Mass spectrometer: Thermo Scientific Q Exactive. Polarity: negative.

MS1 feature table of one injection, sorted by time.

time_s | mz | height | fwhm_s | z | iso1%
149 | 483.333 | 9.4e5 | 14 | - | -
149 | 267.160 | 7.5e5 | 15 | - | -
149 | 456.341 | 6.4e5 | 6 | - | -
149 | 335.223 | 6.4e5 | 4 | - | -
149 | 541.338 | 6.3e5 | 5 | - | -
149 | 539.395 | 6.2e5 | 5 | - | -
149 | 203.056 | 5.9e5 | 5 | - | -
149 | 511.364 | 5.4e5 | 7 | - | -
149 | 215.129 | 4.8e5 | 8 | - | -
150 | 485.312 | 8.3e5 | 9 | - | -
150 | 315.218 | 7.8e5 | 8 | - | -
150 | 133.992 | 7.7e5 | 10 | - | -
150 | 541.374 | 6.8e5 | 4 | - | -
150 | 486.124 | 5.7e5 | 2 | - | -
150 | 461.291 | 5.4e5 | 2 | - | -
150 | 513.379 | 5.2e5 | 4 | - | -
150 | 555.354 | 4.8e5 | 2 | - | -
150 | 527.323 | 4.6e5 | 3 | - | -
150 | 389.183 | 1.1e6 | 1 | - | -
150 | 443.302 | 7.3e5 | 11 | - | -
150 | 479.374 | 7.1e5 | 5 | - | -
150 | 211.098 | 5.6e5 | 1 | - | -
150 | 467.244 | 5.1e5 | 1 | - | -
150 | 585.474 | 9.1e5 | 4 | - | -
150 | 225.150 | 8.1e5 | 10 | - | -
150 | 527.359 | 5.7e5 | 7 | - | -
151 | 417.654 | 1.2e6 | 8 | - | -
151 | 457.318 | 9.2e5 | 9 | - | -
151 | 333.092 | 9.1e5 | 5 | - | -
151 | 457.227 | 7.6e5 | 4 | - | -
151 | 323.187 | 7.3e5 | 8 | - | -
151 | 397.260 | 1.4e6 | 17 | - | -
151 | 455.266 | 1.2e6 | 9 | - | -
151 | 483.296 | 1.0e6 | 6 | - | -
151 | 337.166 | 1.0e6 | 12 | - | -
151 | 471.297 | 9.6e5 | 11 | - | -
151 | 471.333 | 9.3e5 | 6 | - | -
151 | 136.991 | 6.7e5 | 6 | - | -
151 | 483.259 | 6.6e5 | 4 | - | -
151 | 573.292 | 6.3e5 | 3 | - | -
151 | 323.114 | 6.0e5 | 5 | - | -
151 | 191.072 | 5.5e5 | 5 | - | -
151 | 217.108 | 5.1e5 | 7 | - | -
151 | 454.172 | 5.0e5 | 2 | - | -
151 | 241.057 | 1.6e6 | 6 | - | -
151 | 429.249 | 1.5e6 | 15 | - | -
151 | 415.307 | 1.4e6 | 8 | - | -
151 | 367.212 | 1.1e6 | 13 | - | -
151 | 455.302 | 1.0e6 | 12 | - | -
151 | 496.274 | 1.0e6 | 5 | - | -
151 | 497.277 | 9.5e5 | 10 | - | -
151 | 497.239 | 7.5e5 | 6 | - | -
151 | 669.164 | 7.4e5 | 5 | - | -
151 | 260.122 | 6.5e5 | 7 | - | -
151 | 401.146 | 6.4e5 | 3 | - | -
151 | 159.103 | 6.2e5 | 7 | - | -
151 | 467.229 | 6.2e5 | 5 | - | -
151 | 269.067 | 6.1e5 | 5 | - | -
151 | 201.077 | 5.8e5 | 14 | - | -
151 | 265.108 | 5.1e5 | 5 | - | -
152 | 299.077 | 1.5e6 | 5 | - | -
152 | 381.193 | 1.5e6 | 7 | - | -
152 | 416.997 | 1.4e6 | 5 | - | -
152 | 499.292 | 1.4e6 | 8 | - | -
152 | 389.577 | 1.3e6 | 2 | - | -
152 | 469.280 | 9.6e5 | 9 | - | -
152 | 441.176 | 9.2e5 | 12 | - | -
152 | 381.229 | 8.8e5 | 17 | - | -
152 | 487.402 | 8.8e5 | 5 | - | -
152 | 387.275 | 8.4e5 | 8 | - | -
152 | 527.287 | 8.1e5 | 8 | - | -
152 | 513.307 | 7.2e5 | 11 | - | -
152 | 212.137 | 6.2e5 | 5 | - | -
152 | 339.109 | 6.0e5 | 3 | - | -
152 | 498.290 | 1.5e6 | 4 | - | -
152 | 405.178 | 1.5e6 | 11 | - | -
152 | 397.223 | 1.3e6 | 13 | - | -
152 | 455.230 | 1.3e6 | 12 | - | -
152 | 401.292 | 1.2e6 | 9 | - | -
152 | 585.510 | 1.2e6 | 8 | - | -
152 | 246.992 | 1.1e6 | 7 | - | -
152 | 509.289 | 1.1e6 | 4 | - | -
152 | 557.443 | 9.5e5 | 4 | - | -
152 | 527.250 | 9.0e5 | 4 | - | -
152 | 265.148 | 9.0e5 | 3 | - | -
152 | 614.545 | 7.1e5 | 6 | - | -
152 | 342.164 | 6.9e5 | 3 | - | -
152 | 515.322 | 6.8e5 | 7 | - | -
152 | 388.704 | 6.7e5 | 3 | - | -
152 | 297.153 | 6.4e5 | 5 | - | -
152 | 545.261 | 5.6e5 | 2 | - | -
152 | 189.004 | 1.5e6 | 6 | - | -
152 | 369.228 | 1.3e6 | 12 | - | -
152 | 695.565 | 1.3e6 | 5 | - | -
152 | 411.240 | 1.1e6 | 18 | - | -
152 | 499.255 | 1.0e6 | 14 | - | -
152 | 461.204 | 9.8e5 | 13 | - | -
152 | 499.327 | 9.0e5 | 8 | - | -
152 | 336.160 | 8.4e5 | 6 | - | -
152 | 300.117 | 8.3e5 | 13 | - | -
152 | 231.051 | 7.3e5 | 5 | - | -
152 | 400.242 | 7.0e5 | 6 | - | -
152 | 427.307 | 1.2e6 | 17 | - | -
152 | 425.254 | 1.1e6 | 9 | - | -
152 | 411.313 | 1.1e6 | 8 | - | -
152 | 418.600 | 8.5e5 | 2 | - | -
152 | 485.204 | 8.1e5 | 12 | - | -
152 | 453.286 | 7.9e5 | 6 | - | -
152 | 497.349 | 5.5e5 | 2 | - | -
153 | 519.282 | 1.1e6 | 10 | - | -
153 | 126.905 | 9.0e5 | 13 | - | -
153 | 243.197 | 9.0e5 | 5 | - | -
153 | 179.038 | 8.0e5 | 10 | - | -
153 | 439.307 | 7.5e5 | 2 | - | -
153 | 339.200 | 7.1e5 | 4 | - | -
153 | 453.249 | 6.2e5 | 7 | - | -
153 | 386.228 | 5.3e5 | 3 | - | -
153 | 444.268 | 5.2e5 | 2 | - | -
153 | 429.195 | 1.5e6 | 7 | - | -
153 | 245.067 | 1.4e6 | 16 | - | -
153 | 123.045 | 1.2e6 | 11 | - | -
153 | 469.209 | 1.0e6 | 13 | - | -
153 | 403.161 | 8.6e5 | 12 | - | -
153 | 487.292 | 7.2e5 | 10 | - | -
153 | 439.197 | 7.0e5 | 13 | - | -
153 | 353.162 | 1.4e6 | 15 | - | -
153 | 667.533 | 1.2e6 | 5 | - | -
153 | 117.019 | 1.2e6 | 9 | - | -
153 | 503.287 | 1.1e6 | 9 | - | -
153 | 411.165 | 1.0e6 | 16 | - | -
153 | 571.458 | 1.0e6 | 5 | - | -
153 | 425.182 | 9.4e5 | 12 | - | -
153 | 337.130 | 8.5e5 | 12 | - | -
153 | 309.101 | 8.2e5 | 2 | - | -
153 | 369.120 | 7.6e5 | 6 | - | -
153 | 511.255 | 6.8e5 | 8 | - | -
153 | 555.318 | 6.6e5 | 6 | - | -
153 | 487.328 | 6.1e5 | 2 | - | -
153 | 513.234 | 5.9e5 | 6 | - | -
154 | 341.125 | 1.5e6 | 26 | - | -
154 | 429.286 | 1.5e6 | 8 | - | -
154 | 457.209 | 1.3e6 | 12 | - | -
154 | 415.271 | 1.3e6 | 10 | - | -
154 | 517.266 | 1.3e6 | 10 | - | -
154 | 469.245 | 1.2e6 | 11 | - | -
154 | 483.224 | 1.1e6 | 12 | - | -
154 | 249.027 | 1.0e6 | 10 | - | -
154 | 295.155 | 9.7e5 | 12 | - | -
154 | 400.205 | 7.6e5 | 10 | - | -
154 | 557.297 | 7.0e5 | 6 | - | -
154 | 115.921 | 6.8e5 | 5 | - | -
154 | 231.992 | 6.7e5 | 5 | - | -
154 | 389.882 | 6.4e5 | 2 | - | -
154 | 246.008 | 5.8e5 | 3 | - | -
154 | 157.087 | 5.7e5 | 4 | - | -
154 | 471.260 | 1.6e6 | 12 | - | -
154 | 191.108 | 1.5e6 | 8 | - | -
154 | 485.239 | 1.1e6 | 12 | - | -
154 | 155.108 | 5.2e5 | 2 | - | -
155 | 427.233 | 1.5e6 | 13 | - | -
155 | 279.124 | 1.5e6 | 8 | - | -
155 | 311.114 | 1.4e6 | 14 | - | -
155 | 477.235 | 1.3e6 | 9 | - | -
155 | 485.276 | 1.3e6 | 9 | - | -
155 | 367.140 | 1.2e6 | 11 | - | -
155 | 313.094 | 1.1e6 | 9 | - | -
155 | 353.125 | 9.4e5 | 12 | - | -
155 | 517.302 | 9.0e5 | 10 | - | -
155 | 445.281 | 8.8e5 | 12 | - | -
155 | 497.312 | 8.4e5 | 9 | - | -
155 | 529.302 | 8.3e5 | 11 | - | -
155 | 289.093 | 8.3e5 | 15 | - | -
155 | 265.108 | 7.4e5 | 7 | - | -
155 | 227.056 | 7.3e5 | 5 | - | -
155 | 397.151 | 7.3e5 | 12 | - | -
155 | 395.208 | 6.9e5 | 10 | - | -
155 | 199.170 | 6.6e5 | 2 | - | -
155 | 531.245 | 6.6e5 | 2 | - | -
155 | 383.136 | 6.5e5 | 8 | - | -
155 | 499.219 | 6.3e5 | 9 | - | -
155 | 356.180 | 6.2e5 | 7 | - | -
155 | 460.265 | 5.8e5 | 2 | - | -
155 | 543.318 | 5.8e5 | 2 | - | -
155 | 323.151 | 1.5e6 | 12 | - | -
155 | 413.197 | 1.4e6 | 4 | - | -
155 | 471.223 | 1.4e6 | 14 | - | -
155 | 531.280 | 1.2e6 | 12 | - | -
155 | 367.177 | 1.2e6 | 12 | - | -
155 | 301.093 | 1.2e6 | 16 | - | -
155 | 311.187 | 1.2e6 | 14 | - | -
155 | 425.219 | 9.2e5 | 14 | - | -
155 | 547.276 | 8.7e5 | 8 | - | -
155 | 545.261 | 7.3e5 | 8 | - | -
155 | 263.628 | 1.4e6 | 8 | - | -
155 | 455.193 | 9.1e5 | 12 | - | -
155 | 427.162 | 8.0e5 | 12 | - | -
155 | 300.154 | 7.8e5 | 9 | - | -
155 | 85.029 | 7.4e5 | 8 | - | -
155 | 453.213 | 7.0e5 | 9 | - | -
156 | 489.235 | 1.4e6 | 13 | - | -
156 | 501.308 | 7.8e5 | 12 | - | -
156 | 416.201 | 1.2e6 | 10 | - | -
156 | 429.177 | 1.1e6 | 13 | - | -
156 | 515.250 | 9.6e5 | 11 | - | -
156 | 395.172 | 8.3e5 | 12 | - | -
156 | 430.217 | 8.0e5 | 9 | - | -
156 | 381.156 | 7.3e5 | 7 | - | -
156 | 545.297 | 7.1e5 | 8 | - | -
156 | 159.103 | 6.6e5 | 6 | - | -
156 | 344.253 | 5.9e5 | 4 | - | -
156 | 441.213 | 1.4e6 | 12 | - | -
156 | 403.270 | 1.3e6 | 8 | - | -
156 | 388.989 | 1.1e6 | 3 | - | -
156 | 487.219 | 1.1e6 | 12 | - | -
156 | 503.251 | 1.0e6 | 12 | - | -
156 | 351.145 | 7.4e5 | 13 | - | -
156 | 533.297 | 6.4e5 | 6 | - | -
156 | 415.162 | 9.4e5 | 13 | - | -
156 | 417.042 | 8.2e5 | 2 | - | -
156 | 223.098 | 6.7e5 | 8 | - | -
156 | 223.134 | 6.6e5 | 7 | - | -
156 | 404.237 | 6.4e5 | 7 | - | -
157 | 163.077 | 1.5e6 | 9 | - | -
157 | 371.135 | 1.5e6 | 9 | - | -
157 | 401.255 | 1.3e6 | 11 | - | -
157 | 333.229 | 1.3e6 | 6 | - | -
157 | 309.135 | 1.1e6 | 11 | - | -
157 | 529.267 | 1.0e6 | 12 | - | -
157 | 434.321 | 9.1e5 | 4 | - | -
157 | 260.122 | 8.0e5 | 9 | - | -
157 | 402.186 | 6.4e5 | 10 | - | -
157 | 215.129 | 6.2e5 | 17 | - | -
157 | 321.135 | 5.9e5 | 2 | - | -
157 | 363.204 | 9.8e5 | 7 | - | -
157 | 209.082 | 7.8e5 | 8 | - | -
157 | 193.087 | 6.3e5 | 9 | - | -
157 | 388.207 | 6.2e5 | 7 | - | -
157 | 173.118 | 6.1e5 | 2 | - | -
157 | 373.224 | 1.3e6 | 13 | - | -
157 | 242.148 | 1.1e6 | 8 | - | -
157 | 357.119 | 7.3e5 | 11 | - | -
157 | 543.282 | 7.1e5 | 5 | - | -
157 | 137.097 | 6.8e5 | 7 | - | -
157 | 505.230 | 5.2e5 | 3 | - | -
158 | 363.167 | 1.5e6 | 11 | - | -
158 | 489.270 | 1.2e6 | 8 | - | -
158 | 373.046 | 9.0e5 | 6 | - | -
158 | 501.235 | 8.9e5 | 12 | - | -
158 | 254.112 | 7.1e5 | 5 | - | -
158 | 359.136 | 1.5e6 | 10 | - | -
158 | 488.246 | 1.3e6 | 4 | - | -
158 | 445.199 | 1.1e6 | 4 | - | -
158 | 135.045 | 1.1e6 | 7 | - | -
158 | 435.224 | 1.1e6 | 6 | - | -
158 | 149.061 | 1.1e6 | 6 | - | -
158 | 478.226 | 8.2e5 | 4 | - | -
158 | 347.135 | 8.1e5 | 9 | - | -
158 | 237.113 | 6.4e5 | 6 | - | -
158 | 271.626 | 5.2e5 | 3 | - | -
158 | 469.280 | 5.2e5 | 1 | - | -
158 | 199.170 | 4.8e5 | 5 | - | -
158 | 194.906 | 4.8e5 | 2 | - | -
158 | 316.185 | 4.6e5 | 2 | - | -
158 | 491.251 | 1.3e6 | 7 | - | -
158 | 477.271 | 1.1e6 | 7 | - | -
158 | 361.224 | 1.0e6 | 8 | - | -
158 | 389.582 | 9.8e5 | 2 | - | -
158 | 131.071 | 9.8e5 | 7 | - | -
158 | 372.175 | 9.6e5 | 11 | - | -
158 | 237.077 | 8.4e5 | 10 | - | -
159 | 153.056 | 1.2e6 | 12 | - | -
159 | 151.076 | 1.4e6 | 6 | - | -
159 | 195.066 | 1.3e6 | 6 | - | -
159 | 235.098 | 9.0e5 | 5 | - | -
159 | 411.205 | 6.8e5 | 4 | - | -
159 | 290.133 | 6.3e5 | 5 | - | -
159 | 101.061 | 6.1e5 | 8 | - | -
159 | 167.071 | 1.2e6 | 10 | - | -
159 | 125.097 | 1.0e6 | 7 | - | -
159 | 359.245 | 1.0e6 | 12 | - | -
159 | 158.061 | 7.4e5 | 6 | - | -
159 | 113.025 | 7.4e5 | 7 | - | -
159 | 431.265 | 6.8e5 | 10 | - | -
159 | 228.132 | 6.2e5 | 4 | - | -
159 | 459.188 | 6.1e5 | 4 | - | -
159 | 304.149 | 5.6e5 | 4 | - | -
159 | 445.173 | 5.0e5 | 3 | - | -
159 | 447.224 | 1.6e6 | 9 | - | -
159 | 331.213 | 1.3e6 | 9 | - | -
159 | 419.194 | 1.3e6 | 8 | - | -
159 | 328.149 | 7.8e5 | 6 | - | -
159 | 109.066 | 7.8e5 | 8 | - | -
159 | 344.144 | 5.8e5 | 5 | - | -
159 | 256.127 | 5.2e5 | 5 | - | -
160 | 347.208 | 1.5e6 | 7 | - | -
160 | 443.193 | 1.5e6 | 12 | - | -
160 | 479.374 | 1.3e6 | 4 | - | -
160 | 491.359 | 1.3e6 | 5 | - | -
160 | 461.251 | 1.0e6 | 2 | 2 | 65
160 | 333.193 | 1.0e6 | 6 | - | -
160 | 391.162 | 9.5e5 | 5 | - | -
160 | 346.196 | 7.6e5 | 7 | - | -
160 | 97.030 | 6.9e5 | 8 | - | -
160 | 145.014 | 6.0e5 | 6 | - | -
160 | 272.159 | 5.7e5 | 3 | - | -
160 | 302.169 | 5.6e5 | 4 | - | -
160 | 531.318 | 4.8e5 | 3 | - | -
160 | 187.061 | 1.3e6 | 10 | - | -
160 | 417.251 | 1.1e6 | 6 | - | -
160 | 101.024 | 8.7e5 | 17 | - | -
160 | 209.118 | 8.7e5 | 6 | - | -
160 | 181.087 | 8.3e5 | 7 | - | -
160 | 123.082 | 7.8e5 | 6 | - | -
160 | 87.045 | 6.6e5 | 4 | - | -
160 | 473.275 | 1.5e6 | 12 | - | -
160 | 141.092 | 1.1e6 | 5 | - | -
160 | 349.151 | 7.5e5 | 3 | - | -
160 | 401.146 | 7.5e5 | 8 | - | -
161 | 199.061 | 1.6e6 | 8 | - | -
161 | 345.119 | 7.6e5 | 14 | - | -
161 | 378.141 | 7.5e5 | 3 | - | -
161 | 885.550 | 7.4e5 | 3 | - | -
161 | 203.056 | 6.5e5 | 8 | - | -
161 | 487.292 | 5.9e5 | 3 | - | -
161 | 389.147 | 1.0e6 | 5 | - | -
161 | 155.108 | 9.8e5 | 6 | - | -
161 | 141.056 | 9.4e5 | 11 | - | -
161 | 197.118 | 8.9e5 | 13 | - | -
161 | 173.082 | 7.5e5 | 8 | - | -
161 | 405.250 | 6.5e5 | 5 | - | -
161 | 143.035 | 6.2e5 | 6 | - | -
161 | 217.108 | 6.2e5 | 17 | - | -
161 | 121.066 | 5.9e5 | 4 | - | -
161 | 330.128 | 4.3e5 | 1 | - | -
161 | 183.103 | 1.1e6 | 8 | - | -
161 | 245.140 | 1.1e6 | 9 | - | -
161 | 139.040 | 9.8e5 | 7 | - | -
161 | 95.050 | 7.4e5 | 7 | - | -
161 | 287.223 | 7.0e5 | 5 | - | -
161 | 111.082 | 5.6e5 | 5 | - | -
161 | 109.030 | 4.8e5 | 4 | - | -
162 | 377.183 | 1.4e6 | 6 | - | -
162 | 195.103 | 1.3e6 | 9 | - | -
162 | 247.119 | 1.1e6 | 5 | - | -
162 | 299.027 | 1.0e6 | 3 | - | -
162 | 151.040 | 7.7e5 | 6 | - | -
162 | 433.245 | 6.6e5 | 7 | - | -
162 | 475.292 | 5.6e5 | 4 | - | -
162 | 355.250 | 5.6e5 | 5 | - | -
162 | 136.892 | 1.5e6 | 2 | - | -
162 | 137.061 | 1.4e6 | 9 | - | -
162 | 171.066 | 1.3e6 | 8 | - | -
162 | 127.077 | 1.2e6 | 7 | - | -
162 | 291.145 | 6.2e5 | 3 | - | -
162 | 305.125 | 6.2e5 | 2 | - | -
162 | 231.124 | 5.8e5 | 6 | - | -
162 | 857.519 | 5.8e5 | 2 | - | -
162 | 187.134 | 5.3e5 | 5 | - | -
162 | 275.150 | 7.6e5 | 5 | - | -
163 | 261.098 | 1.3e6 | 7 | - | -
163 | 261.135 | 1.3e6 | 6 | - | -
163 | 146.025 | 5.6e5 | 2 | - | -
163 | 318.164 | 5.4e5 | 6 | - | -
163 | 349.107 | 1.6e6 | 3 | - | -
163 | 451.211 | 1.5e6 | 3 | - | -
163 | 626.347 | 1.5e6 | 3 | 1 | 41
163 | 291.101 | 1.4e6 | 3 | - | -
163 | 277.085 | 1.4e6 | 3 | - | -
163 | 395.148 | 1.3e6 | 3 | - | -
163 | 289.085 | 1.2e6 | 2 | - | -
163 | 305.117 | 1.2e6 | 2 | - | -
163 | 467.206 | 1.2e6 | 3 | - | -
163 | 363.158 | 1.1e6 | 2 | - | -
163 | 339.122 | 1.1e6 | 3 | - | -
163 | 397.164 | 9.7e5 | 3 | - | -
163 | 465.226 | 9.6e5 | 2 | - | -
163 | 453.227 | 9.5e5 | 2 | - | -
163 | 297.111 | 9.4e5 | 3 | - | -
163 | 265.085 | 9.2e5 | 3 | - | -
163 | 367.117 | 9.1e5 | 4 | - | -
163 | 479.206 | 9.0e5 | 3 | - | -
163 | 381.169 | 8.4e5 | 3 | - | -
163 | 317.197 | 8.3e5 | 9 | - | -
163 | 263.070 | 8.2e5 | 3 | - | -
163 | 425.159 | 8.1e5 | 4 | - | -
163 | 319.177 | 7.6e5 | 6 | - | -
163 | 323.164 | 7.6e5 | 2 | - | -
163 | 379.188 | 7.0e5 | 2 | - | -
163 | 419.148 | 6.6e5 | 2 | - | -
163 | 409.182 | 6.6e5 | 2 | - | -
163 | 463.175 | 6.5e5 | 2 | - | -
163 | 303.101 | 6.2e5 | 2 | - | -
163 | 409.146 | 5.9e5 | 2 | - | -
163 | 453.190 | 5.9e5 | 3 | - | -
163 | 439.211 | 5.8e5 | 2 | - | -
163 | 463.210 | 5.3e5 | 2 | - | -
163 | 507.236 | 5.2e5 | 2 | - | -
163 | 337.179 | 4.4e5 | 2 | - | -
163 | 421.128 | 4.4e5 | 4 | - | -
163 | 275.070 | 4.3e5 | 2 | - | -
